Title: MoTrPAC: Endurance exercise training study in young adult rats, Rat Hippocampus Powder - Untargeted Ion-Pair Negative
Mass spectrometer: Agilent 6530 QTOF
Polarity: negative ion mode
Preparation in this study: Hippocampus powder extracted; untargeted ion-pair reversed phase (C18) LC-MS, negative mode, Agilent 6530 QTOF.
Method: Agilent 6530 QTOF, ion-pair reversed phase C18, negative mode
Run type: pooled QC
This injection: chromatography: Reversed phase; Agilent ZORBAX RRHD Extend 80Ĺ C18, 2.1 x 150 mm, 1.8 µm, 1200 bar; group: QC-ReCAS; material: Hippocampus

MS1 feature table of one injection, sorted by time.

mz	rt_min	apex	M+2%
610.373	15.87	2.5e3	-
469.029	15.87	2.2e3	-
554.006	15.87	2.0e3	-
317.249	15.87	1.0e3	-
676.385	15.87	1.0e3	-
904.552	15.87	9.8e2	-
561.358	15.87	9.3e2	-
593.475	15.87	8.9e2	-
865.515	15.87	8.4e2	-
486.877	15.88	2.8e3	-
474.978	15.88	2.2e3	-
611.373	15.88	1.7e3	-
402.298	15.88	1.3e3	-
1122.996	15.88	1.3e3	-
800.471	15.88	1.2e3	-
909.268	15.88	9.3e2	-
832.493	15.88	8.8e2	-
526.459	15.88	8.7e2	-
698.423	15.88	8.6e2	-
641.959	15.88	8.6e2	-
683.950	15.88	8.5e2	-
566.382	15.90	3.0e3	-
701.399	15.90	2.3e3	-
800.393	15.90	1.7e3	-
450.298	15.90	1.7e3	-
551.032	15.90	1.5e3	-
513.992	15.90	1.5e3	-
877.502	15.90	1.4e3	-
511.017	15.90	1.3e3	-
680.972	15.90	1.1e3	-
970.351	15.90	9.6e2	-
399.323	15.90	9.4e2	-
607.469	15.90	9.2e2	-
712.439	15.92	2.9e3	-
390.001	15.92	1.8e3	-
680.416	15.92	1.8e3	-
551.258	15.92	1.8e3	-
231.944	15.92	1.7e3	-
491.321	15.92	1.5e3	-
556.981	15.92	1.3e3	-
1038.019	15.92	1.3e3	-
487.160	15.92	1.2e3	-
868.064	15.92	1.1e3	-
636.238	15.92	1.1e3	-
651.079	15.92	1.1e3	-
885.368	15.92	9.7e2	-
472.004	15.93	2.9e3	-
401.899	15.93	2.5e3	-
727.592	15.93	2.4e3	-
475.203	15.93	2.1e3	-
387.026	15.93	2.1e3	-
595.994	15.93	2.1e3	-
583.471	15.93	2.0e3	-
554.232	15.93	2.0e3	-
471.265	15.93	1.6e3	-
557.207	15.93	1.5e3	-
715.486	15.93	1.2e3	-
677.999	15.93	1.1e3	-
950.538	15.93	1.1e3	-
578.349	15.93	9.4e2	-
820.220	15.95	3.5e3	-
905.198	15.95	2.5e3	-
990.173	15.95	2.3e3	-
667.625	15.95	2.1e3	-
312.173	15.95	1.8e3	-
1075.155	15.95	1.6e3	-
1160.131	15.95	1.3e3	-
477.952	15.95	1.3e3	-
636.009	15.95	1.2e3	-
574.336	15.95	1.2e3	-
947.520	15.95	1.1e3	-
732.621	15.95	1.1e3	-
562.355	15.97	3.6e3	-
644.317	15.97	3.0e3	-
647.292	15.97	2.6e3	-
283.264	15.97	2.3e3	-
1173.629	15.97	2.2e3	-
668.628	15.97	1.5e3	-
913.587	15.97	1.1e3	-
883.618	15.97	9.3e2	-
143.992	15.98	3.1e3	-
835.544	15.98	1.4e3	-
729.293	15.98	1.3e3	-
916.341	15.98	1.3e3	-
499.365	15.98	1.2e3	-
650.380	15.98	1.2e3	-
820.520	15.98	1.2e3	-
828.502	15.98	1.2e3	-
790.585	15.98	1.0e3	-
834.334	16.00	3.3e3	-
1187.742	16.00	2.5e3	-
831.361	16.00	2.4e3	-
828.387	16.00	1.9e3	-
922.288	16.00	1.8e3	-
919.313	16.00	1.7e3	-
440.242	16.00	1.4e3	-
913.364	16.00	1.3e3	-
486.381	16.00	1.3e3	-
1004.291	16.00	1.2e3	-
437.268	16.00	1.2e3	-
848.545	16.00	1.1e3	-
789.437	16.00	8.5e2	-
837.311	16.02	3.3e3	-
637.469	16.02	2.1e3	-
878.626	16.02	1.8e3	-
356.268	16.02	1.7e3	-
355.264	16.03	3.6e3	-
558.333	16.03	2.4e3	44
293.248	16.03	2.2e3	-
758.531	16.03	2.1e3	-
949.550	16.03	2.0e3	-
545.489	16.03	1.2e3	-
834.531	16.03	1.2e3	-
947.513	16.03	1.1e3	-
668.445	16.03	9.2e2	-
597.353	16.03	8.9e2	-
1030.556	16.05	2.4e3	-
579.349	16.05	2.3e3	-
780.466	16.05	1.7e3	-
398.176	16.05	1.2e3	-
1112.557	16.05	1.1e3	-
910.614	16.05	9.9e2	-
594.394	16.07	2.3e3	-
665.474	16.07	2.2e3	-
595.542	16.07	1.9e3	-
924.868	16.07	1.6e3	-
1024.608	16.07	1.5e3	-
1033.531	16.07	1.1e3	-
323.220	16.07	1.1e3	-
862.689	16.07	1.1e3	-
826.490	16.07	9.2e2	-
948.553	16.08	2.9e3	-
1089.898	16.08	2.2e3	-
896.658	16.08	2.1e3	-
1027.583	16.08	1.8e3	-
1141.800	16.08	1.7e3	34
414.359	16.08	1.6e3	-
927.267	16.08	1.5e3	-
1181.197	16.08	1.4e3	-
665.248	16.08	1.4e3	-
786.491	16.08	1.3e3	-
506.422	16.08	1.2e3	-
542.517	16.08	1.2e3	-
1115.532	16.08	1.0e3	-
627.410	16.08	1.0e3	-
861.471	16.08	9.4e2	-
1057.684	16.08	9.3e2	-
663.504	16.08	9.2e2	-
750.568	16.08	8.7e2	-
595.144	16.08	8.6e2	-
583.246	16.10	3.6e3	-
782.441	16.10	3.3e3	-
785.413	16.10	2.3e3	-
510.165	16.10	2.0e3	-
978.660	16.10	2.0e3	-
630.387	16.10	1.8e3	-
595.395	16.10	1.6e3	-
1171.900	16.10	1.6e3	-
923.866	16.10	1.5e3	-
702.640	16.10	1.5e3	-
677.149	16.10	1.4e3	-
674.173	16.10	1.3e3	-
867.418	16.10	1.0e3	-
1001.844	16.10	1.0e3	72
1060.660	16.10	9.8e2	-
762.123	16.10	9.0e2	-
870.398	16.10	9.0e2	-
608.395	16.12	3.1e3	-
589.195	16.12	2.7e3	-
703.412	16.12	2.4e3	-
668.223	16.12	2.1e3	-
592.168	16.12	2.1e3	-
611.369	16.12	2.1e3	-
671.198	16.12	2.0e3	-
434.168	16.12	9.5e2	-
726.451	16.13	2.8e3	-
609.486	16.13	2.6e3	-
352.246	16.13	1.1e3	-
945.710	16.15	2.8e3	-
971.594	16.15	2.1e3	-
830.627	16.15	1.3e3	-
974.567	16.15	1.2e3	-
562.484	16.15	1.1e3	-
874.509	16.15	9.0e2	-
854.626	16.17	3.2e3	-
1108.850	16.17	3.0e3	28
968.618	16.17	2.0e3	-
613.239	16.17	1.9e3	-
1191.854	16.17	1.3e3	-
784.476	16.17	9.7e2	-
835.477	16.18	2.5e3	-
802.486	16.18	1.4e3	-
713.567	16.18	1.3e3	-
920.453	16.18	1.3e3	-
732.453	16.18	1.2e3	-
790.764	16.18	1.1e3	-
901.680	16.18	1.1e3	-
685.516	16.18	1.1e3	-
950.537	16.18	9.5e2	-
132.924	16.18	9.1e2	-
844.497	16.18	8.9e2	-
1103.743	16.18	8.8e2	-
645.491	16.18	8.3e2	-
646.427	16.20	2.9e3	-
1021.740	16.20	2.6e3	37
754.672	16.20	2.2e3	-
381.175	16.20	2.1e3	-
720.478	16.20	1.8e3	-
799.506	16.20	1.5e3	-
682.422	16.20	1.5e3	-
916.475	16.20	1.5e3	-
1027.856	16.20	1.3e3	-
571.505	16.20	1.2e3	-
467.155	16.20	1.1e3	-
498.242	16.20	1.0e3	-
913.498	16.20	1.0e3	-
679.443	16.20	1.0e3	-
706.431	16.20	9.6e2	-
828.505	16.20	8.5e2	-
614.531	16.20	8.4e2	-
837.446	16.22	3.5e3	16
1193.961	16.22	2.9e3	40
1056.707	16.22	2.6e3	36
1135.735	16.22	1.7e3	-
691.264	16.22	1.7e3	-
1138.706	16.22	1.4e3	-
424.190	16.22	1.2e3	-
622.561	16.22	9.8e2	-
776.577	16.22	8.5e2	-
684.418	16.22	8.4e2	-
974.708	16.23	3.1e3	-
536.182	16.23	2.8e3	-
694.238	16.23	2.5e3	-
949.880	16.23	2.1e3	45
697.214	16.23	1.9e3	-
919.448	16.23	1.8e3	-
621.557	16.23	1.3e3	-
535.412	16.23	1.3e3	-
981.797	16.23	1.3e3	-
400.148	16.23	1.2e3	-
568.528	16.23	1.1e3	-
1007.398	16.23	1.0e3	-
661.471	16.23	1.0e3	-
440.373	16.23	9.8e2	-
1141.684	16.23	9.7e2	-
431.240	16.23	8.8e2	-
618.184	16.25	3.0e3	-
700.188	16.25	1.8e3	-
534.210	16.25	1.7e3	-
818.626	16.25	1.4e3	-
349.237	16.25	1.1e3	-
685.562	16.25	9.8e2	-
791.113	16.25	9.7e2	-
730.465	16.25	8.3e2	-
922.424	16.27	1.6e3	-
621.160	16.27	1.6e3	-
706.137	16.27	1.2e3	-
788.139	16.27	1.0e3	-
771.489	16.27	9.7e2	-
779.216	16.27	9.0e2	-
703.162	16.28	1.7e3	-
768.549	16.28	1.6e3	-
1028.859	16.28	1.2e3	-
496.306	16.28	1.1e3	-
785.165	16.28	9.6e2	-
558.291	16.28	9.1e2	-
853.525	16.28	8.3e2	-
549.293	16.30	3.0e3	-
804.224	16.30	1.7e3	-
494.328	16.30	1.4e3	-
551.505	16.32	3.2e3	-
578.349	16.32	1.7e3	-
634.270	16.32	1.5e3	-
631.295	16.32	1.2e3	-
974.178	16.32	1.1e3	-
1059.158	16.32	1.0e3	-
889.201	16.32	9.4e2	-
877.508	16.32	8.3e2	-
655.490	16.33	1.7e3	-
658.465	16.33	1.3e3	-
719.247	16.33	1.3e3	-
786.494	16.33	1.1e3	-
641.959	16.33	1.1e3	-
951.550	16.33	9.3e2	-
623.352	16.35	2.2e3	-
436.229	16.35	2.1e3	-
433.255	16.35	2.0e3	-
439.204	16.35	1.1e3	-
396.146	16.35	1.1e3	-
846.521	16.35	9.6e2	-
561.486	16.35	9.1e2	-
569.358	16.37	1.8e3	-
858.515	16.37	1.4e3	-
1038.019	16.37	1.4e3	-
566.382	16.37	1.0e3	-
768.495	16.38	1.1e3	-
934.538	16.40	1.1e3	-
444.316	16.40	9.2e2	-
611.502	16.42	2.1e3	-
506.244	16.42	1.1e3	-
445.367	16.42	1.0e3	-
562.931	16.42	1.0e3	-
887.571	16.42	9.9e2	-
589.518	16.42	9.8e2	-
588.369	16.42	9.8e2	-
891.530	16.42	8.8e2	-
559.223	16.43	2.0e3	-
615.534	16.43	1.9e3	-
443.248	16.43	1.7e3	-
889.516	16.43	1.5e3	-
562.197	16.43	1.3e3	-
410.162	16.43	1.1e3	-
489.176	16.43	9.8e2	-
736.056	16.43	8.9e2	-
477.220	16.45	3.5e3	-
556.249	16.45	2.1e3	-
553.273	16.45	2.0e3	-
913.584	16.45	1.9e3	-
830.628	16.45	1.6e3	-
467.288	16.45	1.5e3	-
719.521	16.45	1.4e3	-
722.496	16.45	1.4e3	-
723.497	16.45	1.3e3	-
399.320	16.45	1.0e3	-
976.900	16.45	1.0e3	-
975.897	16.45	9.8e2	-
804.501	16.45	9.5e2	-
854.300	16.45	9.4e2	-
859.518	16.45	8.3e2	-
357.281	16.47	1.6e3	-
684.346	16.47	1.4e3	-
828.505	16.47	1.1e3	-
559.955	16.47	1.1e3	-
934.520	16.47	8.4e2	-
931.521	16.48	3.0e3	-
869.565	16.48	1.4e3	-
1054.699	16.48	9.4e2	-
861.509	16.50	1.3e3	-
939.279	16.50	8.9e2	-
867.538	16.52	3.5e3	-
599.505	16.52	2.7e3	-
851.541	16.52	2.0e3	30
515.258	16.52	1.8e3	-
810.494	16.52	1.2e3	-
521.207	16.52	1.2e3	-
518.232	16.53	2.7e3	-
561.487	16.53	2.1e3	-
439.205	16.53	1.5e3	-
937.575	16.53	1.4e3	-
539.505	16.53	1.2e3	-
643.488	16.53	1.2e3	-
603.211	16.53	1.0e3	-
864.563	16.55	2.6e3	-
741.453	16.55	1.5e3	-
937.883	16.55	8.7e2	-
547.471	16.55	8.7e2	-
390.001	16.57	1.6e3	-
952.566	16.57	9.7e2	-
686.924	16.57	8.7e2	-
850.531	16.57	8.5e2	-
481.123	16.57	8.3e2	-
748.485	16.58	1.4e3	-
561.362	16.58	1.1e3	-
492.320	16.60	1.5e3	-
890.570	16.60	1.4e3	-
718.013	16.60	1.1e3	-
685.488	16.60	9.5e2	-
848.557	16.62	2.1e3	-
571.373	16.62	1.9e3	-
572.315	16.62	1.1e3	-
932.580	16.62	1.1e3	-
580.116	16.62	9.8e2	-
422.216	16.62	9.1e2	-
1039.232	16.62	8.6e2	-
716.459	16.62	8.4e2	-
821.504	16.63	2.0e3	-
856.501	16.63	1.9e3	-
568.397	16.63	1.6e3	-
907.529	16.63	1.1e3	-
651.078	16.63	9.2e2	-
377.268	16.65	3.4e3	-
380.242	16.65	2.5e3	-
933.532	16.65	2.1e3	-
462.245	16.65	1.7e3	-
459.330	16.65	1.1e3	-
892.540	16.65	8.4e2	-
413.326	16.65	8.4e2	-
733.623	16.67	1.6e3	-
893.546	16.67	1.6e3	-
459.271	16.67	1.6e3	-
889.583	16.67	1.5e3	-
768.488	16.67	1.4e3	-
480.928	16.67	9.0e2	-
407.295	16.68	2.1e3	-
835.517	16.68	1.9e3	-
830.521	16.68	1.8e3	-
680.973	16.68	1.5e3	-
991.457	16.68	1.3e3	-
832.535	16.68	1.2e3	-
1076.436	16.68	9.1e2	-
